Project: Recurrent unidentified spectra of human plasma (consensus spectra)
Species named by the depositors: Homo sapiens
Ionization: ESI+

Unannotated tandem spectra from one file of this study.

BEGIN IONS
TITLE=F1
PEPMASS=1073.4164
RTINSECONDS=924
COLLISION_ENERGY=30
70.0295 19
72.0815 100
84.0450 9
87.0561 20
88.0401 13
102.0557 10
120.0815 36
166.0869 15
212.0672 12
214.1193 21
230.0777 36
240.1348 63
244.0934 10
268.1297 26
312.1194 11
327.0940 14
337.1510 35
344.1215 9
354.1777 13
382.1723 29
408.1520 9
497.1993 17
END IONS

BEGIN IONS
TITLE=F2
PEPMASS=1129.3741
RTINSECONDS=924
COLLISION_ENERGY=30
321.0505 10
323.1026 8
364.0563 5
365.0403 9
437.1453 38
451.0768 13
463.1608 6
469.0869 8
534.1623 9
552.1729 31
566.1041 6
584.1147 6
598.1453 23
616.1558 100
617.1593 14
631.1779 5
633.1829 30
649.1886 32
667.2007 5
713.1723 22
731.1827 16
778.2307 6
END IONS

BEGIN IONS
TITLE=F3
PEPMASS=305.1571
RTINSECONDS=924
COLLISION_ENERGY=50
56.9649 50
67.0543 13
69.0698 11
79.0543 14
81.0699 16
84.9598 67
91.0542 17
93.0700 19
95.0855 11
98.9752 10
102.9703 19
105.0334 22
105.0698 10
116.9859 13
120.9807 14
134.9965 13
146.9964 10
170.0181 26
193.0885 100
194.0920 21
230.0543 71
305.1569 60
END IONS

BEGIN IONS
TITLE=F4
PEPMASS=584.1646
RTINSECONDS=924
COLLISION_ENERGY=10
497.1982 1
566.2205 1
584.1639 100
END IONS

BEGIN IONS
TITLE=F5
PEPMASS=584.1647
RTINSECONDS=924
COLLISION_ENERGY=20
120.0807 1
382.1723 1
473.1143 1
497.1990 2
498.2028 1
549.1947 1
561.6681 1
562.1697 1
566.2197 2
567.2233 1
575.1593 3
575.6561 2
576.1577 1
584.1641 100
END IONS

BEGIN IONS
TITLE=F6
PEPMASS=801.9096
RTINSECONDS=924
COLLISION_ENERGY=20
86.0967 8
101.0713 22
184.0734 7
215.1393 8
242.1501 21
243.1340 26
244.0929 39
260.1605 42
315.1302 17
332.1605 8
358.1609 19
375.1874 41
446.2249 19
447.1875 22
464.2138 11
575.2459 25
576.2466 7
655.3516 7
689.3138 10
706.3400 100
707.3430 29
768.4352 11
END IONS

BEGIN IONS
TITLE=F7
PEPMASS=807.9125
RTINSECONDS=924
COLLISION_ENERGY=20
223.1076 2
230.0773 4
324.1555 2
327.0935 3
345.1038 2
352.1499 3
438.1250 2
456.1340 4
463.1820 4
474.1471 2
522.1449 3
539.1734 2
540.1554 6
557.1842 2
578.2084 3
585.1780 12
586.1816 3
639.2251 2
642.1999 3
789.2692 4
790.2653 4
807.9114 100
END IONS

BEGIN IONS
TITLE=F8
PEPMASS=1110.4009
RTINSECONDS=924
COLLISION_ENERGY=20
244.0929 12
344.1203 5
373.1353 25
382.1720 19
430.1567 8
463.1818 6
481.1930 8
488.1622 11
497.1989 30
594.2147 11
595.2374 14
602.2051 8
611.2416 40
710.2629 6
722.2748 6
723.2580 10
740.2842 100
741.2865 27
824.3066 8
852.3007 14
869.3263 22
870.3276 7
END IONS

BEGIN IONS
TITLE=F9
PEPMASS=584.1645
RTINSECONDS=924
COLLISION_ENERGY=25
72.0809 1
120.0808 2
230.0771 1
240.1343 1
268.1294 1
299.0988 1
307.1376 1
337.1504 1
382.1718 1
442.0902 2
473.1140 2
497.1986 1
502.1235 1
511.1318 1
552.1738 1
566.1550 1
566.2198 1
566.6485 1
575.1590 10
575.6566 8
576.1550 3
584.1641 100
END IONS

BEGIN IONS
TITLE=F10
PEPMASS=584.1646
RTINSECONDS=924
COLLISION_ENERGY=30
72.0809 8
87.0554 3
120.0808 8
214.1187 3
240.1343 6
268.1293 3
337.1505 3
382.1716 4
409.0939 2
433.0852 4
442.0900 9
459.1163 3
473.1138 8
502.1217 4
511.1314 9
552.1726 5
566.1534 3
566.6479 5
575.1589 25
575.6558 21
576.1553 8
584.1641 100
END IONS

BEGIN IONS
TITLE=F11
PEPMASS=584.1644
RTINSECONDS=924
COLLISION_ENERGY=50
70.0287 20
72.0807 100
84.0443 14
87.0552 21
98.0235 11
120.0806 50
129.1022 8
171.0077 8
240.1341 8
242.0449 8
255.0286 9
268.0239 14
269.0919 13
279.0471 7
283.0236 11
286.0344 23
287.1024 7
323.1023 35
328.0969 10
341.1130 30
344.0713 8
539.0757 7
END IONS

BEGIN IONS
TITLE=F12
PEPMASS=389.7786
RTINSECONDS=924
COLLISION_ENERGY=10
120.0808 2
325.0978 2
334.1032 1
372.2309 3
376.1238 2
383.7753 2
384.1036 7
384.4378 4
384.7712 1
389.7785 100
END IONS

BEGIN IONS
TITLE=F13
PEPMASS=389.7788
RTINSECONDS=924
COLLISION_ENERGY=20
72.0809 33
84.0445 9
120.0809 100
121.0842 8
166.0863 10
219.0764 4
223.1077 5
232.0843 6
240.1343 8
268.0758 4
290.0991 7
311.1004 12
325.0980 49
334.1035 9
372.2309 11
376.1234 15
378.0999 6
381.1061 5
383.7747 8
384.1042 21
384.4380 10
389.7786 21
END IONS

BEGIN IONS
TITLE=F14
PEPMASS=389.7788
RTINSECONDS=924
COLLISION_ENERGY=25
72.0809 36
84.0445 15
87.0554 5
102.0550 5
120.0809 100
121.0842 8
133.0860 3
166.0863 8
219.0764 5
232.0842 8
240.1343 6
268.0754 5
290.0989 4
311.1006 15
325.0980 30
334.1037 5
372.2307 4
376.1240 4
381.1057 3
END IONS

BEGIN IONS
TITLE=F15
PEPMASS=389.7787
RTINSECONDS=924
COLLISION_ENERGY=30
70.0289 3
72.0809 38
84.0445 22
87.0554 7
89.0598 3
102.0550 6
120.0808 100
121.0842 8
166.0863 6
219.0764 5
232.0842 14
240.1343 4
268.0756 6
311.1005 14
325.0980 18
344.0717 3
END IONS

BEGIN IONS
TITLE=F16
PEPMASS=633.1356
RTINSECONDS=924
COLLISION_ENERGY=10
632.6321 4
633.1357 57
633.3359 100
633.5366 82
633.6346 1
END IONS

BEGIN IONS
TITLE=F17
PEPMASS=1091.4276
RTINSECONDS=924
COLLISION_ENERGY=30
70.0287 21
72.0807 100
87.0552 28
88.0392 15
120.0807 27
166.0862 23
212.0665 14
214.1186 27
223.1077 15
226.0822 20
230.0771 60
240.1342 74
241.0819 16
244.0928 37
268.1291 35
327.0934 22
337.1505 38
344.1200 21
354.1771 18
359.1196 18
382.1718 41
497.1991 33
END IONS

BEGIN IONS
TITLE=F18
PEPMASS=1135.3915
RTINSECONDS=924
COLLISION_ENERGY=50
62.9819 12
70.0654 28
120.0033 27
159.0143 13
173.0299 45
174.0139 100
187.0455 20
210.0503 80
213.0249 54
220.0345 14
231.0352 30
249.0469 17
256.0307 42
257.0145 13
267.0716 59
271.0302 19
284.0985 12
312.0928 16
329.1195 57
360.0769 13
378.1042 65
421.1809 12
END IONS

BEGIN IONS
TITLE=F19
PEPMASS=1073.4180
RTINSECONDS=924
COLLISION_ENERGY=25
72.0810 83
87.0555 22
120.0810 43
166.0865 21
214.1189 40
230.0772 64
240.1343 97
244.0930 31
268.1292 56
298.1033 19
326.1099 23
327.0935 36
337.1504 53
344.1204 31
345.1039 18
354.1770 37
355.1248 17
382.1720 100
408.1503 16
479.1888 20
480.1721 18
497.1988 68
END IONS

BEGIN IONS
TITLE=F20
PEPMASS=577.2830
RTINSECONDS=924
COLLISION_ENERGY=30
70.0626 100
86.0940 27
110.0689 41
127.0842 21
155.0793 26
183.1472 18
211.1420 9
213.0851 6
263.1374 79
264.1408 10
310.1382 5
421.7003 6
464.2144 6
466.2287 7
488.2288 26
488.5627 18
488.8973 10
527.7431 9
539.5875 18
539.9211 13
540.2564 7
577.2745 9
END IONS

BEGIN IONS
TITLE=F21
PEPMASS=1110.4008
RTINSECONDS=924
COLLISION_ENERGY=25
230.0772 14
244.0928 26
268.1292 12
344.1202 14
359.1198 13
373.1354 31
382.1719 41
430.1569 10
473.1623 12
488.1619 15
497.1987 61
498.2026 10
566.2215 12
593.2316 10
594.2150 20
611.2417 33
616.1556 14
722.2740 11
723.2590 15
740.2841 100
741.2864 29
852.3032 11
END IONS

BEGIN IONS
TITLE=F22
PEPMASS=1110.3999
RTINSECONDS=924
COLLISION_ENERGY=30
70.0649 26
72.0806 46
110.0710 86
186.1233 25
214.1183 23
230.0768 56
240.1339 43
244.0924 56
268.1288 40
327.0929 24
337.1498 23
344.1197 30
359.1191 26
373.1350 36
382.1716 72
473.1626 23
497.1984 100
594.2138 24
611.2421 26
616.1556 59
633.1819 23
740.2839 83
END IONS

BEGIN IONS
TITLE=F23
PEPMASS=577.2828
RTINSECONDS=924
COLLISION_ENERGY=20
70.0628 4
86.0941 2
110.0691 2
155.0795 2
183.1472 4
211.1422 3
263.1377 11
264.1404 2
421.7000 2
488.2295 3
488.5639 2
507.2362 2
528.5927 2
539.5876 21
539.9219 18
540.2556 9
540.5909 3
548.7728 2
571.2781 5
571.6134 5
571.9476 3
577.2820 100
END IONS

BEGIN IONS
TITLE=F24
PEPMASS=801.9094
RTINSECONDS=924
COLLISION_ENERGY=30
70.0657 58
84.0449 42
86.0969 45
101.0714 100
133.0613 32
184.0736 26
187.0716 35
197.1287 33
215.1393 42
233.1288 61
242.1502 75
243.1342 93
244.0931 77
260.1608 40
261.1236 55
298.1399 28
315.1302 24
332.1608 42
358.1611 38
447.1874 80
575.2457 26
706.3388 29
END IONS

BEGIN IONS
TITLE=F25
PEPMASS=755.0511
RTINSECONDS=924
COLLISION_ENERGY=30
70.0657 35
84.0813 43
86.0969 43
110.0718 18
129.1026 100
171.1134 8
183.1495 23
185.0925 8
211.1444 10
240.1346 34
335.2076 13
353.2179 11
421.1864 18
462.2822 15
473.7192 13
490.2767 20
615.8455 8
619.3190 11
659.3615 9
732.4045 7
736.2924 25
737.2938 8
END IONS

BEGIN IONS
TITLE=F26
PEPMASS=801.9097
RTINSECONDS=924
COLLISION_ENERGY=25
84.0449 19
86.0969 30
101.0714 70
129.1026 19
184.0736 20
187.0717 21
215.1392 31
233.1286 24
242.1502 50
243.1342 73
244.0931 93
260.1608 64
261.1237 27
315.1302 31
332.1606 34
358.1610 43
375.1875 34
447.1876 73
464.2142 34
575.2460 46
706.3403 100
707.3432 26
END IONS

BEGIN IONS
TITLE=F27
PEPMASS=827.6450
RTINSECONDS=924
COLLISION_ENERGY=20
70.0648 68
101.0704 14
115.0863 100
143.0812 77
155.0811 13
240.1336 7
258.1082 6
283.1402 29
297.1554 6
356.1927 13
412.1825 40
413.1852 6
425.2142 7
436.6980 11
469.2475 34
469.7486 23
744.3417 6
792.1263 40
792.3763 69
792.6264 63
792.8777 37
793.1288 11
END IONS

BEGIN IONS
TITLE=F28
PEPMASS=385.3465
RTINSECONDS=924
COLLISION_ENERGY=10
367.3357 4
385.3464 100
END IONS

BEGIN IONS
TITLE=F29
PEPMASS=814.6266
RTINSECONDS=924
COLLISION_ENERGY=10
76.0152 2
90.1219 2
138.0417 2
156.8274 1
191.7955 2
349.1324 2
391.2359 2
419.9148 2
466.9800 2
467.7025 2
472.0330 2
499.4524 2
564.0174 2
631.7762 2
767.2351 2
803.8139 2
811.2293 2
814.6271 100
END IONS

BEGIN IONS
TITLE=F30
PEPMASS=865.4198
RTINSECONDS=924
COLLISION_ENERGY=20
70.0610 1
80.9437 4
110.0672 2
263.1359 10
400.1952 5
676.3680 2
720.3552 3
731.8379 3
734.3526 15
734.8543 9
735.3548 1
760.3497 6
760.8510 3
808.8793 2
856.4117 3
865.4196 100
END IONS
